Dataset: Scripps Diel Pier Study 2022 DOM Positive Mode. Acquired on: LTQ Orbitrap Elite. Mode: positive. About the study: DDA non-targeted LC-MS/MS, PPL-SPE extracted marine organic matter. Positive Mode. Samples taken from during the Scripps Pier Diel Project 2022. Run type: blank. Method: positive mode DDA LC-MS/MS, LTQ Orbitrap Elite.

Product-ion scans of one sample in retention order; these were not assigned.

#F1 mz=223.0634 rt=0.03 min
m=223.062 i=999
m=211.047 i=41
m=207.032 i=110
m=205.049 i=67
m=163.075 i=82
m=162.891 i=43
m=150.813 i=44
m=143.931 i=38
m=119.833 i=38
m=101.072 i=37

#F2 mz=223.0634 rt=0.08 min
m=223.062 i=999
m=207.033 i=67
m=182.914 i=35
m=163.113 i=41
m=150.820 i=32
m=139.113 i=37
m=127.867 i=34

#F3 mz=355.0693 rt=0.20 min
m=355.068 i=665
m=304.999 i=117
m=303.019 i=412
m=286.988 i=356
m=285.008 i=542
m=268.976 i=195
m=247.756 i=53
m=192.875 i=47
m=91.057 i=999
m=51.977 i=46

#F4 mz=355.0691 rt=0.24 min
m=355.068 i=722
m=305.001 i=93
m=303.019 i=518
m=286.987 i=395
m=285.008 i=575
m=268.977 i=298
m=229.203 i=63
m=123.836 i=60
m=91.057 i=999
m=73.046 i=56

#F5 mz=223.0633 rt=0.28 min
m=223.062 i=999
m=207.032 i=75
m=121.914 i=33
m=97.065 i=33
m=91.887 i=31
m=70.993 i=35
m=67.956 i=31
m=59.903 i=28
m=57.070 i=33

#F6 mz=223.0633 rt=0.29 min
m=223.062 i=999
m=207.032 i=69
m=182.101 i=35
m=181.100 i=38
m=181.049 i=53
m=177.091 i=40
m=163.075 i=39
m=160.098 i=38
m=62.939 i=38
m=56.994 i=35

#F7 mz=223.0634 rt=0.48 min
m=223.062 i=999
m=217.246 i=37
m=207.033 i=67
m=195.065 i=45
m=177.055 i=62
m=163.110 i=42
m=163.039 i=44
m=145.867 i=36
m=111.079 i=37

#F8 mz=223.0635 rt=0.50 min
m=223.063 i=999
m=217.881 i=35
m=207.031 i=56
m=205.085 i=40
m=177.053 i=62
m=163.074 i=61
m=136.912 i=36
m=128.078 i=37
m=109.876 i=47
m=102.880 i=36

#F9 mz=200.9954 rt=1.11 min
m=183.132 i=109
m=177.979 i=999
m=177.956 i=305
m=177.070 i=190
m=159.969 i=388
m=159.116 i=108
m=149.984 i=597
m=136.952 i=244
m=131.974 i=376
m=108.958 i=102

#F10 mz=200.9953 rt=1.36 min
m=195.966 i=125
m=177.979 i=999
m=177.955 i=330
m=173.095 i=226
m=159.968 i=305
m=149.984 i=950
m=136.952 i=246
m=133.989 i=187
m=131.973 i=287
m=108.957 i=188

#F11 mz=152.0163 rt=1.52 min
m=152.016 i=999
m=134.059 i=9
m=127.936 i=9
m=125.885 i=7
m=124.075 i=8
m=111.995 i=7
m=110.059 i=12
m=107.959 i=13
m=99.996 i=8
m=68.890 i=8

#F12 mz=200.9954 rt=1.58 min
m=178.174 i=106
m=177.979 i=999
m=177.956 i=239
m=173.096 i=172
m=159.968 i=203
m=149.984 i=747
m=136.953 i=251
m=133.990 i=117
m=131.974 i=294
m=85.042 i=111

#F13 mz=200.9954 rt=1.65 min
m=177.979 i=999
m=177.955 i=190
m=177.069 i=109
m=173.096 i=103
m=159.969 i=284
m=149.984 i=752
m=136.952 i=188
m=133.989 i=100
m=131.974 i=309
m=97.852 i=101

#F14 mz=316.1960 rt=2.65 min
m=298.237 i=409
m=279.724 i=42
m=216.124 i=77
m=175.095 i=270
m=170.842 i=42
m=157.086 i=54
m=131.070 i=128
m=87.044 i=999
m=82.946 i=43
m=58.076 i=42

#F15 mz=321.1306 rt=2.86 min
m=321.128 i=398
m=303.140 i=999

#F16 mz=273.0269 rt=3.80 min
m=273.026 i=179
m=158.006 i=915
m=157.014 i=89
m=156.011 i=999
m=108.044 i=204

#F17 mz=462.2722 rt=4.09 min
m=191.073 i=299
m=189.093 i=247
m=165.057 i=431
m=147.046 i=999
m=145.067 i=498
m=121.031 i=220
m=95.015 i=238
m=89.059 i=43

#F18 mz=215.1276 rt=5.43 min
m=215.125 i=999
m=197.132 i=125
m=194.944 i=119
m=187.147 i=105
m=187.111 i=145
m=173.132 i=117
m=173.094 i=117
m=151.885 i=64
m=145.100 i=68
m=137.999 i=61

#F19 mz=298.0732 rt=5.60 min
m=298.074 i=120
m=293.067 i=210
m=275.057 i=999
m=257.046 i=95
m=239.036 i=45

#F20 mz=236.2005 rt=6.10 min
m=236.200 i=384
m=191.143 i=999

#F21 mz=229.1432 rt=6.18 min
m=223.954 i=477
m=211.148 i=464
m=201.127 i=999
m=201.090 i=486
m=189.169 i=431
m=187.112 i=748
m=159.798 i=424
m=159.080 i=892
m=149.161 i=500
m=67.068 i=530

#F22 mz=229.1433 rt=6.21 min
m=222.750 i=523
m=211.149 i=679
m=211.126 i=999
m=201.127 i=778
m=187.112 i=962
m=183.116 i=789
m=169.101 i=500
m=151.039 i=906
m=135.054 i=511
m=91.100 i=571

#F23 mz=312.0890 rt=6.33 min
m=312.088 i=175
m=307.083 i=354
m=289.072 i=999
m=271.062 i=218
m=253.051 i=99
m=215.036 i=62

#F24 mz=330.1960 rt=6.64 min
m=330.195 i=999
m=312.288 i=181
m=302.103 i=8
m=288.097 i=8
m=223.122 i=76
m=106.086 i=22

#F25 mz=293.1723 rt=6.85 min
m=293.172 i=999
m=275.163 i=202
m=265.179 i=112
m=257.154 i=9
m=251.163 i=49
m=247.168 i=46
m=237.184 i=19
m=233.153 i=70
m=229.158 i=10
m=209.153 i=12

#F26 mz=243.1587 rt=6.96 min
m=225.125 i=68
m=225.091 i=175
m=215.142 i=57
m=199.075 i=999
m=165.054 i=103
m=121.028 i=346
m=105.069 i=58
m=105.033 i=179

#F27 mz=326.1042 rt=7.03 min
m=326.104 i=187
m=321.098 i=353
m=303.088 i=999
m=285.077 i=265
m=267.068 i=95
m=255.068 i=54
m=251.199 i=83
m=229.051 i=92
m=154.123 i=62

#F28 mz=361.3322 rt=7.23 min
m=361.331 i=122
m=242.238 i=999
m=241.235 i=666
m=240.231 i=351

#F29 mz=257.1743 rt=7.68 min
m=239.143 i=377
m=163.038 i=999
m=105.919 i=309
m=100.025 i=255
m=79.956 i=318
m=69.923 i=259

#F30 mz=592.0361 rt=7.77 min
m=592.034 i=524
m=574.030 i=65
m=454.072 i=73
m=411.984 i=51
m=374.145 i=361
m=372.148 i=999
m=260.122 i=47
m=258.125 i=220

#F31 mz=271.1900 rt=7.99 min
m=271.191 i=757
m=243.250 i=999
m=243.137 i=448
m=240.232 i=664
m=229.011 i=418
m=181.781 i=476
m=175.939 i=474
m=156.010 i=662
m=88.897 i=445
m=73.906 i=425

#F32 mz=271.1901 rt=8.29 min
m=258.135 i=631
m=243.137 i=807
m=213.845 i=531
m=211.111 i=667
m=152.856 i=610
m=102.124 i=630
m=77.895 i=527
m=73.006 i=567
m=72.045 i=999
m=69.070 i=672

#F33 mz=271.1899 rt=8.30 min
m=266.240 i=569
m=254.249 i=999
m=253.123 i=992
m=213.127 i=596
m=192.116 i=576
m=98.981 i=579
m=97.941 i=637
m=93.968 i=566
m=80.062 i=603
m=71.977 i=581

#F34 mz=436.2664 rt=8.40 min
m=436.268 i=999
m=431.118 i=98
m=418.255 i=630
m=413.106 i=102
m=374.267 i=150
m=277.213 i=243
m=266.171 i=89
m=265.773 i=68
m=168.831 i=70
m=164.031 i=239

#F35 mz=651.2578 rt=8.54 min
m=338.125 i=667
m=337.122 i=999
m=336.119 i=691

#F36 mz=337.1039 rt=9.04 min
m=337.106 i=999
m=319.228 i=212
m=305.948 i=76
m=261.187 i=106
m=236.938 i=66
m=209.115 i=128
m=177.126 i=75
m=160.978 i=68
m=158.187 i=65
m=109.101 i=97

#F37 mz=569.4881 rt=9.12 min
m=551.328 i=41
m=240.231 i=999
m=185.076 i=179
m=184.073 i=933
m=105.110 i=79
m=104.106 i=400
m=86.096 i=41

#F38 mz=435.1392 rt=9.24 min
m=435.139 i=237
m=430.133 i=999
m=412.122 i=765
m=407.117 i=593
m=394.111 i=135
m=389.106 i=94
m=209.200 i=43

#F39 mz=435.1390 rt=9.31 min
m=435.139 i=203
m=430.134 i=839
m=412.122 i=691
m=407.117 i=999
m=394.111 i=88
m=389.106 i=145
m=369.080 i=70
m=317.223 i=51

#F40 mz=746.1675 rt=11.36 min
m=536.966 i=321
m=420.992 i=735
m=419.994 i=342
m=418.993 i=543
m=301.058 i=528
m=300.062 i=391
m=299.061 i=996
m=239.094 i=914
m=167.055 i=999
m=91.057 i=692

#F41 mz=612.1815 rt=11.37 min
m=375.076 i=295
m=357.066 i=999
m=356.069 i=377
m=355.068 i=638
m=301.058 i=380
m=299.061 i=381
m=241.091 i=263
m=239.094 i=660
m=167.055 i=405
m=91.057 i=440

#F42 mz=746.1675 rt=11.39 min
m=420.991 i=704
m=419.994 i=359
m=418.993 i=532
m=301.058 i=529
m=300.061 i=366
m=299.061 i=910
m=240.094 i=253
m=239.094 i=912
m=167.055 i=999
m=91.057 i=632

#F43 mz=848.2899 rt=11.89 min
m=301.058 i=169
m=300.061 i=175
m=299.060 i=445
m=241.091 i=259
m=240.095 i=267
m=239.094 i=999
m=227.021 i=156
m=226.042 i=166
m=225.042 i=509
m=167.055 i=512

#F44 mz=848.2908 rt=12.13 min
m=301.058 i=173
m=300.060 i=179
m=299.060 i=405
m=241.091 i=245
m=240.095 i=273
m=239.094 i=999
m=227.021 i=115
m=226.042 i=127
m=225.042 i=489
m=167.055 i=488

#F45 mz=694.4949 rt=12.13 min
m=678.588 i=95
m=677.602 i=173
m=676.604 i=999
m=675.600 i=338
m=551.327 i=263
m=495.266 i=229
m=440.316 i=254
m=439.315 i=250
m=171.014 i=106
m=69.045 i=110

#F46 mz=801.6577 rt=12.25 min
m=801.653 i=999
m=629.548 i=143
m=607.566 i=184
m=517.384 i=867
m=495.402 i=140
m=385.175 i=96
m=267.267 i=56
m=195.098 i=516
m=155.086 i=54
m=109.101 i=58

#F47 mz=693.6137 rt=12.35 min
m=693.610 i=999
m=677.577 i=46
m=676.602 i=100
m=675.599 i=300
m=439.315 i=117
m=171.013 i=18
m=77.067 i=44
m=75.066 i=17
m=69.044 i=40

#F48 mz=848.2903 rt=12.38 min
m=428.211 i=131
m=427.209 i=137
m=301.059 i=172
m=300.061 i=148
m=299.061 i=371
m=241.091 i=221
m=240.095 i=230
m=239.094 i=999
m=225.042 i=465
m=167.055 i=408

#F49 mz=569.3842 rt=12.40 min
m=569.380 i=999
m=520.775 i=29
m=486.476 i=28
m=416.356 i=26
m=385.177 i=275
m=301.281 i=31
m=288.942 i=38
m=190.896 i=38
m=70.088 i=26
m=65.078 i=26

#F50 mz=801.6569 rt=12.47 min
m=801.655 i=999
m=629.543 i=118
m=607.565 i=234
m=517.384 i=984
m=495.402 i=217
m=267.267 i=43
m=195.098 i=551
m=123.115 i=47
m=109.100 i=46
m=97.100 i=44

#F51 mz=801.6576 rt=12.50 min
m=801.654 i=999
m=629.545 i=136
m=607.564 i=177
m=517.384 i=906
m=495.402 i=162
m=267.268 i=49
m=195.098 i=530
m=109.101 i=50
m=95.085 i=44
m=89.071 i=55

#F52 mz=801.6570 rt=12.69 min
m=801.654 i=999
m=711.942 i=42
m=629.542 i=136
m=607.565 i=188
m=517.385 i=870
m=495.403 i=189
m=385.183 i=45
m=267.268 i=44
m=195.098 i=501
m=109.101 i=45

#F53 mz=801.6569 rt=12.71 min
m=801.655 i=999
m=629.547 i=130
m=607.564 i=197
m=517.384 i=914
m=495.403 i=200
m=195.098 i=511
m=89.072 i=47

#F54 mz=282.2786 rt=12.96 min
m=282.277 i=999
m=282.252 i=12
m=282.240 i=18
m=282.223 i=16
m=281.295 i=592
m=281.269 i=13
m=281.256 i=11
m=281.239 i=9

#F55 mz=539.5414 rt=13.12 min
m=301.311 i=158
m=300.308 i=233
m=299.305 i=113
m=284.285 i=615
m=283.281 i=999
m=282.306 i=166
m=282.275 i=363
m=281.294 i=101

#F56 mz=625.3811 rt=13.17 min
m=569.316 i=113
m=513.254 i=999
m=457.192 i=379
m=401.130 i=58
m=171.013 i=52
m=57.028 i=49

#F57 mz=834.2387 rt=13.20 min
m=359.027 i=362
m=357.067 i=431
m=356.068 i=342
m=355.069 i=722
m=301.058 i=464
m=300.061 i=378
m=299.060 i=999
m=239.094 i=904
m=167.055 i=583
m=91.057 i=261

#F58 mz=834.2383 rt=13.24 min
m=359.026 i=376
m=357.067 i=495
m=356.070 i=368
m=355.069 i=662
m=301.058 i=421
m=300.061 i=334
m=299.061 i=999
m=239.094 i=873
m=167.055 i=617
m=91.057 i=335

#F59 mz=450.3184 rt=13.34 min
m=450.317 i=739
m=404.313 i=87
m=360.322 i=999
m=358.307 i=211

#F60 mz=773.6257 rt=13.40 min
m=773.624 i=999
m=757.851 i=63
m=601.518 i=111
m=579.537 i=203
m=517.385 i=392
m=489.352 i=503
m=467.378 i=133
m=445.463 i=64
m=302.686 i=61
m=195.099 i=584

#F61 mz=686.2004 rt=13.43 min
m=361.025 i=999
m=360.027 i=537
m=359.026 i=815
m=357.067 i=291
m=355.069 i=280
m=299.060 i=200
m=239.094 i=452
m=225.042 i=311
m=167.054 i=330
m=91.057 i=389

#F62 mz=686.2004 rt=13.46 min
m=361.025 i=999
m=360.027 i=520
m=359.027 i=925
m=357.066 i=292
m=355.069 i=228
m=299.060 i=215
m=239.094 i=506
m=225.042 i=237
m=167.055 i=358
m=91.057 i=376

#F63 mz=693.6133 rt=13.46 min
m=693.612 i=999
m=677.589 i=31
m=676.605 i=140
m=675.602 i=294
m=439.316 i=92
m=171.014 i=34
m=77.067 i=45
m=75.066 i=16
m=69.044 i=32

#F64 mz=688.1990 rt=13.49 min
m=363.023 i=400
m=362.025 i=374
m=361.025 i=999
m=360.026 i=256
m=359.027 i=283
m=357.068 i=254
m=241.091 i=286
m=239.094 i=287
m=167.055 i=318
m=91.057 i=374

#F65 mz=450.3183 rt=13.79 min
m=450.317 i=978
m=404.314 i=81
m=360.322 i=999
m=358.306 i=191
m=50.035 i=51

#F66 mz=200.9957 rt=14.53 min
m=200.995 i=355
m=195.966 i=309
m=177.979 i=999
m=177.956 i=489
m=173.000 i=305
m=159.968 i=614
m=149.984 i=814
m=136.953 i=540
m=131.974 i=358
m=108.957 i=237

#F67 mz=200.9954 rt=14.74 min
m=200.997 i=186
m=195.966 i=366
m=177.979 i=999
m=177.956 i=549
m=173.002 i=235
m=159.968 i=373
m=149.984 i=557
m=136.953 i=606
m=131.973 i=358
m=108.958 i=227

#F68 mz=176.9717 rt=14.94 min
m=176.971 i=999
m=171.947 i=85
m=169.977 i=277
m=159.081 i=128
m=153.956 i=107
m=153.936 i=263
m=149.023 i=241
m=146.961 i=980
m=128.950 i=655
m=88.968 i=120

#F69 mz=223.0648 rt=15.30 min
m=223.062 i=999
m=204.077 i=77
m=163.076 i=76
m=160.106 i=78
m=154.972 i=70
m=136.087 i=84
m=110.981 i=76
m=54.919 i=61

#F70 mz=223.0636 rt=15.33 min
m=223.062 i=999
m=207.030 i=86
m=198.827 i=87
m=192.002 i=72
m=169.025 i=84
m=121.046 i=69
m=91.042 i=74

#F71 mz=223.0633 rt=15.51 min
m=223.062 i=999
m=207.033 i=89
m=183.940 i=54
m=177.091 i=58
m=164.162 i=60
m=138.833 i=50
m=97.882 i=54
m=74.954 i=48
m=71.065 i=53
m=66.003 i=47

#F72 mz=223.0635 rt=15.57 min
m=223.062 i=999
m=210.021 i=75
m=177.091 i=167
m=70.886 i=62

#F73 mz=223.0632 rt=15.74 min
m=223.062 i=999
m=210.818 i=33
m=207.034 i=71
m=163.112 i=37
m=163.074 i=62
m=134.115 i=38
m=98.964 i=38
m=71.958 i=41
m=71.018 i=32
m=59.892 i=32

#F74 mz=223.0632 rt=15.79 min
m=223.063 i=999
m=207.032 i=79
m=205.085 i=60
m=177.091 i=43
m=164.120 i=39
m=150.001 i=40
m=127.133 i=40
m=121.101 i=37
m=85.099 i=38
m=79.894 i=62

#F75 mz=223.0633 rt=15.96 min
m=223.062 i=999
m=209.010 i=33
m=207.031 i=54
m=205.085 i=48
m=196.928 i=34
m=171.817 i=36
m=147.179 i=37
m=123.092 i=33
m=71.027 i=35
m=70.096 i=34

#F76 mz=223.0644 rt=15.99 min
m=223.062 i=999
m=207.172 i=40
m=207.032 i=88
m=177.091 i=38
m=168.073 i=39
m=163.075 i=66
m=152.860 i=35
m=131.024 i=38
m=123.935 i=36
m=101.130 i=36
